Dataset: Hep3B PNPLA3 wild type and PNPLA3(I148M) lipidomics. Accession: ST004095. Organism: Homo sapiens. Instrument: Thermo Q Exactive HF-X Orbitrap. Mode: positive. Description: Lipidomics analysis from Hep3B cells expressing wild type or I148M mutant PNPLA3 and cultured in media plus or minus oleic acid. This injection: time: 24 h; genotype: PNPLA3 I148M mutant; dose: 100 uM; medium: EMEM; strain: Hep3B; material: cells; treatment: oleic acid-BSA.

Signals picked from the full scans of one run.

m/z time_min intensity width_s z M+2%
736.4903 9.25 6.5e6 7 1 12
728.5215 9.25 4.3e6 50 1 -
814.5583 9.25 2.0e6 7 1 -
361.2731 9.25 9.8e5 6 1 -
797.5317 9.25 6.2e5 7 - -
390.7694 9.25 5.6e5 9 2 -
707.0222 9.26 6.5e5 6 - -
696.1582 9.26 6.3e5 6 - -
824.5798 9.28 1.0e6 16 1 -
854.5684 9.31 2.9e6 12 1 22
781.5295 9.31 8.3e5 4 1 -
659.5120 9.31 8.3e5 30 1 -
352.2453 9.31 5.9e5 56 - -
766.5371 9.34 2.1e6 15 1 -
1010.6615 9.34 6.5e5 6 1 23
840.5730 9.36 1.3e6 8 1 -
387.2888 9.36 7.4e5 6 1 -
634.4792 9.36 6.5e5 16 1 -
332.3308 9.36 5.7e5 6 - -
826.5345 9.42 3.5e6 11 1 15
790.5567 9.42 3.3e6 8 1 -
900.5591 9.42 2.3e6 6 1 -
623.5023 9.42 1.7e6 6 1 -
942.5814 9.42 1.1e6 5 1 -
621.4863 9.42 6.1e5 13 1 -
337.2731 9.43 2.4e6 8 1 -
764.5121 9.43 1.8e6 15 1 -
773.5312 9.43 1.3e6 6 1 -
883.5326 9.43 8.8e5 6 1 -
795.5133 9.43 5.5e5 8 1 -
716.5206 9.46 1.5e6 24 1 -
874.5566 9.46 1.3e6 9 1 -
742.4769 9.46 1.0e6 15 - -
850.5956 9.46 7.6e5 10 1 -
698.5563 9.46 6.0e5 9 1 -
727.5735 9.48 3.0e6 11 1 12
662.4742 9.48 9.2e5 16 - -
880.5848 9.48 8.3e5 11 1 -
748.5508 9.49 1.1e6 25 1 -
710.0226 9.49 5.5e5 10 2 -
